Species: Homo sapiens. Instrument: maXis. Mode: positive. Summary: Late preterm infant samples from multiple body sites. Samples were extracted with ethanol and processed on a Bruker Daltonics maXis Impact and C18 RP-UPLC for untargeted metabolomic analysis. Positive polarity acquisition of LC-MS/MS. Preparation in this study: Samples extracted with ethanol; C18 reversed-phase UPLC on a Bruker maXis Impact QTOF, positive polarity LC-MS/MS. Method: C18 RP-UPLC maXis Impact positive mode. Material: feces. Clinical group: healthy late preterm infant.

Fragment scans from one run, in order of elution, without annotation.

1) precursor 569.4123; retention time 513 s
109.103(1)
511.375(2)
566.383(2)
567.399(5)
569.413(100)

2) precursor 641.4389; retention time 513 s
117.093(2)
147.048(1)
157.126(1)
175.138(2)
177.119(1)
186.133(1)
325.202(2)
337.109(2)
389.260(1)
447.303(1)
505.336(1)
511.372(1)
621.431(1)
638.431(2)
638.492(1)
638.943(2)
639.448(4)
641.442(100)

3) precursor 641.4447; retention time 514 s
117.093(3)
157.106(1)
175.138(2)
186.127(2)
227.132(2)
297.285(2)
325.202(2)
337.111(2)
338.113(1)
389.259(1)
397.226(1)
415.241(1)
447.302(2)
505.343(2)
621.429(1)
638.439(1)
639.456(2)
641.444(100)

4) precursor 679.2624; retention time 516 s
337.111(50)
338.114(11)
365.142(100)
366.145(23)
367.147(3)

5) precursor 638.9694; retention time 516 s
115.078(33)
117.093(90)
157.106(29)
157.126(48)
175.137(100)
186.126(33)
233.177(41)
313.203(37)
325.201(44)
331.215(34)
337.111(35)
389.255(58)
447.301(90)
505.348(45)
563.382(34)
621.427(61)
637.404(34)
637.454(42)

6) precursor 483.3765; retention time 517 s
83.088(8)
85.102(6)
95.088(8)
97.103(24)
107.089(6)
109.104(11)
125.099(39)
135.082(7)
161.138(5)
171.104(21)
189.115(17)
227.130(8)
239.242(7)
359.251(8)
480.561(22)
481.360(47)
481.562(14)
483.377(100)

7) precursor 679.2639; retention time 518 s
337.111(48)
338.114(10)
365.142(100)
366.145(23)
367.150(3)
677.458(3)

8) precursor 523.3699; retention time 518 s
520.442(5)
521.337(26)
523.370(100)

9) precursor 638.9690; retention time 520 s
115.077(89)
117.094(79)
133.090(33)
157.122(30)
175.137(68)
233.184(44)
325.204(73)
337.108(93)
371.250(36)
389.257(100)
447.299(56)
505.342(41)
563.381(31)
621.433(49)
635.421(36)
635.481(43)
636.469(43)
637.434(81)

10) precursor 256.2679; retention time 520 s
69.072(5)
70.068(10)
81.072(5)
83.089(8)
84.083(30)
95.086(2)
97.105(6)
98.097(4)
112.114(4)
154.164(2)
210.226(3)
238.257(20)
256.268(100)

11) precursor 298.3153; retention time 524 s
83.088(5)
102.093(6)
196.211(4)
256.267(100)
257.272(19)
258.276(4)
298.315(78)

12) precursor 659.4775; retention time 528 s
99.083(18)
117.093(82)
157.110(12)
157.122(17)
175.136(72)
186.128(18)
233.179(29)
313.203(24)
331.215(17)
389.256(50)
390.261(17)
447.299(61)
505.344(57)
506.344(17)
563.386(38)
621.433(30)
657.484(18)
659.484(100)

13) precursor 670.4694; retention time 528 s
117.093(3)
157.112(1)
175.135(2)
186.127(1)
233.180(1)
313.202(1)
331.212(1)
389.257(4)
447.299(3)
505.341(2)
563.385(1)
621.430(2)
622.434(1)
667.407(1)
667.443(1)
667.522(2)
668.522(1)
670.470(100)

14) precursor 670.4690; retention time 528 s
117.092(2)
157.106(2)
175.135(1)
233.179(2)
313.203(1)
331.214(1)
371.249(1)
389.258(3)
407.213(1)
447.301(2)
448.303(1)
505.340(2)
506.351(1)
563.386(2)
621.431(1)
667.482(1)
668.526(1)
670.469(100)

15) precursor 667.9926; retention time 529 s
81.034(26)
99.083(37)
117.093(100)
157.107(52)
175.136(88)
186.128(32)
233.180(55)
291.221(32)
337.112(33)
389.260(62)
447.300(67)
448.306(29)
505.341(86)
563.390(59)
621.428(57)
665.421(35)
665.462(36)
665.498(36)

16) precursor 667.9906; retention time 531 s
81.033(23)
99.081(25)
115.077(34)
117.093(100)
157.106(48)
175.135(69)
186.128(54)
233.181(40)
313.203(39)
365.143(26)
389.258(97)
447.303(61)
505.342(90)
563.382(72)
621.427(62)
622.435(23)
665.408(30)
665.494(46)

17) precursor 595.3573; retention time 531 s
167.059(4)
261.138(3)
311.295(4)
359.034(11)
360.034(7)
361.026(3)
421.350(3)
429.093(4)
463.201(6)
465.217(3)
481.215(7)
482.218(3)
537.277(26)
538.273(8)
539.292(12)
593.049(2)
593.339(100)
595.354(92)

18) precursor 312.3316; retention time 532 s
70.065(1)
77.041(1)
88.077(14)
89.082(1)
95.090(1)
105.035(15)
149.062(32)
150.064(3)
242.289(1)
310.318(2)
312.331(100)

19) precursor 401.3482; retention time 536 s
95.088(19)
107.087(10)
109.104(10)
123.118(7)
135.118(11)
145.102(7)
147.118(14)
157.104(11)
159.120(15)
163.114(6)
175.115(21)
229.163(8)
291.274(6)
365.325(13)
383.336(31)
384.341(10)
399.315(17)
401.347(100)

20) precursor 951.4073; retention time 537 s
133.089(3)
145.071(1)
147.050(3)
177.117(1)
189.098(1)
191.077(2)
359.034(3)
360.036(4)
361.031(3)
429.096(4)
430.095(8)
431.095(9)
432.098(3)
433.091(1)
947.460(1)
948.453(2)
949.447(1)
951.408(100)

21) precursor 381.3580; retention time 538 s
81.072(21)
95.086(25)
105.072(25)
107.087(22)
109.103(31)
119.087(16)
121.102(20)
123.120(16)
131.088(22)
133.103(53)
145.104(100)
147.120(61)
157.104(31)
159.119(88)
161.136(16)
173.135(18)
213.167(21)
381.358(64)

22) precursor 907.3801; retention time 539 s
133.088(1)
145.070(1)
147.049(4)
148.051(1)
191.076(2)
235.103(1)
359.034(4)
360.036(4)
361.031(3)
429.095(4)
430.096(7)
431.092(9)
432.093(2)
433.095(1)
497.287(1)
904.423(1)
905.427(1)
907.380(100)

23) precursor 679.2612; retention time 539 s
108.088(3)
115.078(2)
117.092(5)
157.126(2)
175.136(3)
337.110(48)
338.113(10)
365.141(100)
366.145(22)
367.146(2)

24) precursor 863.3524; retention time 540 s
133.088(1)
145.069(2)
147.050(5)
148.052(1)
149.047(1)
189.098(1)
191.076(1)
195.052(1)
359.036(3)
360.034(4)
361.033(3)
429.095(3)
430.096(5)
431.093(6)
432.093(2)
433.091(1)
860.392(1)
863.352(100)

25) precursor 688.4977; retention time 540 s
117.093(100)
157.106(23)
157.124(36)
175.136(89)
233.178(40)
255.160(22)
313.202(27)
331.214(25)
371.242(23)
389.257(56)
447.300(75)
448.303(23)
505.342(63)
563.385(54)
621.427(44)
679.471(28)
686.465(67)
686.963(57)

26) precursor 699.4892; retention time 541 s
99.083(1)
117.092(4)
157.108(1)
175.137(3)
186.129(1)
215.148(1)
331.210(1)
389.259(3)
447.300(3)
505.343(2)
563.384(3)
564.389(1)
621.428(2)
679.469(1)
696.485(1)
696.557(1)
697.493(2)
699.489(100)

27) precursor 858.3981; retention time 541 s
133.088(10)
145.070(12)
147.050(62)
189.096(9)
191.076(19)
195.053(10)
235.104(7)
355.076(12)
359.033(61)
360.033(21)
361.033(13)
429.095(100)
430.096(45)
431.094(27)
432.093(8)
453.258(13)
856.554(8)
858.396(11)

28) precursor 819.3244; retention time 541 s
145.071(1)
147.049(4)
148.050(1)
184.077(1)
189.097(1)
191.077(1)
195.054(1)
357.072(1)
359.035(3)
360.034(3)
361.030(3)
362.032(1)
429.094(1)
430.095(3)
431.094(5)
432.093(2)
433.093(1)
819.325(100)

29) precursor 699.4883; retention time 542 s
99.083(1)
117.093(4)
157.107(1)
157.125(1)
175.134(2)
186.127(1)
233.179(2)
313.203(1)
389.257(4)
447.300(3)
448.301(1)
505.343(3)
563.384(2)
564.388(1)
621.427(2)
679.470(2)
696.485(1)
699.489(100)

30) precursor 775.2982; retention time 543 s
145.070(1)
147.050(2)
189.097(1)
195.054(1)
359.035(1)
360.034(1)
361.029(2)
362.032(1)
430.093(1)
431.093(2)
432.095(1)
775.298(100)

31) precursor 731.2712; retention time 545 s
145.070(1)
147.049(1)
184.076(2)
337.109(1)
360.029(1)
361.032(1)
362.029(1)
431.097(1)
728.499(1)
729.006(1)
729.514(1)
731.271(100)

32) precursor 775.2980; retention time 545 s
145.069(1)
147.048(3)
184.075(3)
189.099(1)
337.111(3)
359.036(1)
360.031(2)
361.032(3)
362.031(1)
363.028(1)
365.160(1)
430.096(1)
431.094(2)
771.500(1)
772.000(1)
773.482(1)
773.551(1)
775.298(100)

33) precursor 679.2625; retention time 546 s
115.077(4)
117.092(2)
189.096(3)
337.109(46)
338.113(11)
359.034(4)
365.142(100)
366.144(25)
367.146(3)
429.093(4)
677.392(2)
677.460(6)

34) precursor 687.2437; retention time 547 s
97.066(3)
115.077(16)
117.092(3)
157.123(2)
173.121(3)
175.135(5)
329.201(3)
387.239(5)
389.254(3)
445.288(5)
447.297(3)
503.320(3)
505.347(3)
563.385(2)
684.468(7)
684.971(7)
685.469(3)
687.244(100)

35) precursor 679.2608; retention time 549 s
337.109(43)
338.113(9)
365.141(100)
366.146(23)
367.150(4)
677.455(4)

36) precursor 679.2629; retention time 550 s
337.109(47)
338.112(10)
365.141(100)
366.145(22)
367.146(2)
677.472(2)

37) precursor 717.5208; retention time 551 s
99.082(20)
117.093(100)
157.106(29)
157.124(32)
175.137(69)
186.127(22)
233.177(32)
313.202(22)
331.215(22)
389.256(58)
409.273(23)
447.300(75)
467.316(26)
505.344(62)
506.343(21)
563.386(30)
621.431(40)
679.471(35)

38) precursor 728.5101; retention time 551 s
117.092(3)
175.135(3)
186.127(2)
233.178(2)
313.205(2)
389.255(3)
447.299(4)
505.342(3)
563.384(3)
621.429(3)
679.470(3)
724.981(3)
725.510(11)
725.842(12)
726.179(12)
726.513(7)
726.846(2)
728.510(100)

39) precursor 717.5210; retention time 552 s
99.083(24)
115.076(22)
117.093(100)
157.107(44)
175.135(81)
186.125(29)
233.177(39)
313.203(20)
331.215(33)
371.246(21)
389.257(89)
447.298(99)
467.316(28)
505.343(60)
506.342(24)
563.384(68)
621.427(55)
679.473(44)

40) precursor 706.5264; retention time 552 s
87.046(14)
99.081(10)
108.087(21)
115.076(14)
117.093(38)
137.110(10)
157.124(21)
166.131(5)
175.135(27)
233.178(19)
291.219(4)
365.141(100)
366.147(16)
577.272(4)
651.339(13)
702.969(13)
703.473(15)
703.542(5)

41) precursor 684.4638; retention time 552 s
87.046(8)
241.146(3)
249.006(3)
295.012(7)
313.023(4)
337.110(8)
338.113(6)
339.116(4)
365.141(14)
366.143(13)
367.148(12)
661.461(5)
661.965(4)
680.957(18)
681.458(15)
681.956(3)
682.409(3)
684.463(100)

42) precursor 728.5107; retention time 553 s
117.093(5)
157.106(2)
175.136(2)
186.129(2)
233.177(2)
389.256(3)
447.300(5)
505.341(4)
563.384(3)
621.427(3)
679.471(3)
724.979(2)
725.508(10)
725.847(11)
726.179(9)
726.514(4)
726.844(1)
728.510(100)

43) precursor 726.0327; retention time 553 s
117.092(81)
157.109(38)
175.135(66)
186.127(43)
215.148(33)
233.178(33)
313.204(26)
331.215(30)
389.256(65)
447.299(74)
505.343(76)
563.384(51)
621.428(60)
622.433(25)
679.469(45)
723.401(100)
724.410(59)
724.476(45)

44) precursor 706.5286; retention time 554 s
87.046(15)
99.082(19)
108.088(31)
115.077(17)
117.093(40)
137.109(10)
157.125(15)
166.129(4)
175.135(27)
184.076(5)
233.178(11)
337.109(6)
365.141(100)
366.145(17)
651.340(6)
702.966(12)
703.480(12)
704.481(5)

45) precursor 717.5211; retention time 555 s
99.082(25)
115.077(51)
117.092(100)
157.106(30)
157.124(33)
175.135(81)
186.127(22)
233.179(40)
313.203(24)
331.212(30)
389.256(74)
447.299(80)
448.303(22)
505.341(70)
506.346(23)
563.382(60)
621.427(47)
679.469(43)

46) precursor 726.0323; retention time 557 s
115.077(67)
117.092(94)
157.106(33)
157.124(33)
175.136(67)
186.128(46)
233.178(45)
337.109(100)
389.254(75)
438.297(52)
447.300(96)
505.341(88)
506.343(34)
563.385(86)
621.425(80)
622.434(33)
679.472(77)
723.401(99)

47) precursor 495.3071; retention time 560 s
337.114(5)
495.308(100)

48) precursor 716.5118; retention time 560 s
115.077(20)
117.093(16)
233.177(10)
313.206(9)
337.110(9)
380.251(10)
409.273(9)
438.296(12)
447.301(10)
467.317(11)
496.336(13)
505.338(12)
525.362(9)
563.383(9)
713.486(100)
713.987(76)
714.490(35)
714.984(12)

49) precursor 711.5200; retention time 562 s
87.046(45)
99.082(36)
108.087(53)
117.094(89)
137.108(26)
157.124(32)
166.129(25)
175.135(60)
233.179(28)
365.141(74)
366.145(100)
447.301(36)
505.343(28)
563.383(25)
621.424(33)
679.470(39)
708.483(30)
709.422(92)

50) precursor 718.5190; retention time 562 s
115.076(60)
117.092(68)
157.125(45)
175.134(49)
337.110(55)
389.255(78)
409.272(63)
438.292(82)
447.297(100)
467.316(73)
467.818(51)
496.335(54)
505.339(47)
525.362(52)
563.389(48)
621.429(59)
679.472(49)
714.987(59)

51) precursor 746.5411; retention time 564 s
115.078(26)
117.092(100)
157.107(32)
157.124(34)
175.136(94)
186.125(30)
233.177(48)
313.203(34)
331.213(26)
371.245(21)
389.256(86)
447.298(92)
448.302(23)
505.342(72)
563.382(62)
621.427(51)
679.467(45)
737.512(29)

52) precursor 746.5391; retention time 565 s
99.082(24)
115.077(40)
117.093(94)
157.108(23)
157.124(32)
175.136(83)
186.127(35)
233.178(40)
313.202(26)
331.214(28)
389.255(73)
447.298(100)
448.302(24)
505.340(71)
563.383(55)
621.427(53)
679.467(50)
737.511(45)

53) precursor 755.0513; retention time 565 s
99.082(32)
117.092(99)
157.106(46)
157.124(33)
175.135(83)
186.127(57)
233.178(48)
313.204(28)
389.255(86)
390.260(28)
447.298(100)
505.341(82)
563.385(76)
564.385(31)
621.427(61)
679.472(45)
737.511(49)
753.497(28)

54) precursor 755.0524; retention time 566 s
99.082(28)
115.077(46)
117.092(100)
157.106(44)
157.123(36)
175.135(85)
186.126(47)
215.148(25)
233.176(45)
337.110(28)
389.256(73)
447.298(92)
505.341(91)
506.346(28)
563.384(62)
621.427(67)
679.471(53)
737.517(36)

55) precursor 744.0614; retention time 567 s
99.082(24)
115.077(46)
117.092(100)
157.107(26)
157.123(25)
175.135(91)
186.127(23)
233.179(45)
331.215(28)
387.237(19)
389.256(75)
447.298(78)
505.340(65)
563.386(54)
621.427(35)
622.433(19)
679.469(36)
737.510(27)

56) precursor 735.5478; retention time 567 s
79.068(12)
87.045(45)
99.082(43)
101.097(12)
108.088(66)
115.076(53)
117.092(100)
137.108(27)
157.124(56)
159.141(9)
166.130(13)
175.135(75)
184.077(11)
215.167(8)
233.178(32)
291.224(8)
367.273(8)
425.320(10)

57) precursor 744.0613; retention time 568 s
99.082(23)
115.076(78)
117.092(100)
157.107(24)
157.124(33)
175.135(70)
233.178(32)
331.210(27)
387.240(30)
389.255(65)
445.283(26)
447.298(69)
505.338(61)
563.384(59)
621.426(38)
622.433(22)
679.469(38)
737.514(31)

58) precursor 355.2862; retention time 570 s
147.121(5)
284.308(5)
300.295(7)
355.286(100)

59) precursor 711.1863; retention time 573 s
99.082(14)
108.088(33)
115.078(15)
117.093(35)
137.107(17)
157.126(30)
166.129(17)
175.136(42)
195.151(14)
233.178(16)
262.256(16)
337.114(13)
365.141(100)
366.144(82)
447.294(14)
621.425(13)
707.497(12)
709.298(15)

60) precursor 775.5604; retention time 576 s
99.082(33)
115.076(30)
117.093(100)
157.106(22)
157.124(46)
175.136(78)
186.127(47)
233.176(61)
313.202(24)
331.214(24)
389.255(64)
447.297(84)
505.340(75)
563.382(68)
621.425(53)
622.427(21)
679.466(42)
737.509(32)

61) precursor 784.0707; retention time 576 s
115.077(33)
117.092(100)
137.108(24)
157.105(59)
157.123(39)
175.135(78)
186.126(46)
233.178(51)
331.215(29)
337.107(30)
389.255(67)
447.298(98)
471.310(34)
505.341(77)
563.383(66)
621.426(62)
679.465(48)
737.512(45)

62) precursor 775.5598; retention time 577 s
99.081(31)
115.077(42)
117.092(100)
157.105(35)
157.124(45)
175.135(88)
186.126(33)
233.177(56)
313.203(35)
331.214(31)
389.254(76)
447.297(89)
448.300(27)
505.339(80)
563.383(64)
621.424(58)
679.467(55)
737.509(41)

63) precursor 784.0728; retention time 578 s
99.081(36)
115.076(39)
117.092(85)
157.105(48)
157.124(46)
175.135(84)
186.126(53)
215.146(27)
233.177(50)
313.202(29)
331.215(29)
389.256(67)
447.299(100)
505.341(92)
563.383(84)
621.426(78)
679.469(59)
737.510(55)

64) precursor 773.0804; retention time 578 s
99.082(28)
115.076(46)
117.092(100)
157.106(32)
157.124(47)
175.135(89)
186.127(25)
233.178(44)
313.201(22)
331.213(31)
389.255(89)
445.287(21)
447.299(90)
505.339(86)
563.382(67)
621.427(69)
679.468(63)
737.513(42)

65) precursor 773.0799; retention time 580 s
99.081(28)
115.077(60)
117.093(100)
157.124(32)
175.135(85)
186.126(30)
233.178(48)
313.203(31)
331.212(29)
389.254(74)
445.283(27)
447.298(97)
505.339(82)
563.382(83)
621.425(70)
679.468(49)
737.514(38)
771.529(35)

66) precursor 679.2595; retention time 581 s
323.261(9)
337.107(52)
338.112(10)
365.140(100)
366.144(21)
367.144(4)
379.287(8)

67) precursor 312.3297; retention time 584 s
105.034(23)
149.061(71)
150.063(3)
312.329(100)

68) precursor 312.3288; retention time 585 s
105.034(43)
149.061(76)
218.873(3)
294.323(4)
312.329(100)

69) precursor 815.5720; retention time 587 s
117.092(4)
157.104(3)
157.123(2)
175.135(5)
186.126(3)
233.178(2)
331.214(2)
389.256(4)
447.297(5)
448.299(2)
505.343(6)
563.381(4)
621.426(4)
622.437(2)
679.466(4)
737.511(4)
795.555(2)
815.571(100)

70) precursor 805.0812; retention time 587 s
115.076(35)
117.092(77)
157.106(28)
157.123(37)
175.134(71)
186.127(35)
233.177(31)
389.256(58)
447.296(64)
505.341(63)
563.383(52)
621.425(52)
679.473(50)
737.511(42)
795.556(36)
802.899(74)
803.232(100)
803.567(79)

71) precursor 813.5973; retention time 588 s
99.082(38)
117.092(92)
157.105(74)
157.123(48)
175.136(86)
186.126(76)
215.149(45)
233.177(66)
331.215(46)
389.257(71)
447.298(100)
448.303(37)
505.340(94)
563.381(97)
621.425(76)
622.428(37)
679.468(75)
737.511(62)

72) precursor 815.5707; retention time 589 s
115.077(2)
117.093(4)
157.106(2)
157.122(2)
175.134(4)
186.126(3)
233.178(2)
389.255(4)
447.297(6)
505.342(5)
506.342(2)
563.384(5)
621.424(5)
679.465(4)
680.471(2)
737.509(3)
795.553(2)
815.572(100)

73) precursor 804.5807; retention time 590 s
115.076(41)
117.093(92)
157.107(36)
157.123(37)
175.135(85)
186.126(37)
233.177(51)
331.212(26)
389.254(83)
447.297(100)
505.339(87)
563.384(69)
621.424(68)
622.427(26)
679.465(58)
737.510(49)
795.556(36)
802.897(51)

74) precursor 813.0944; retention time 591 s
99.082(35)
115.077(33)
117.093(93)
157.105(39)
157.124(40)
175.135(76)
186.126(43)
233.177(42)
389.254(81)
447.297(100)
505.340(96)
563.383(85)
564.386(32)
621.427(85)
622.427(31)
679.469(66)
737.508(56)
795.555(43)
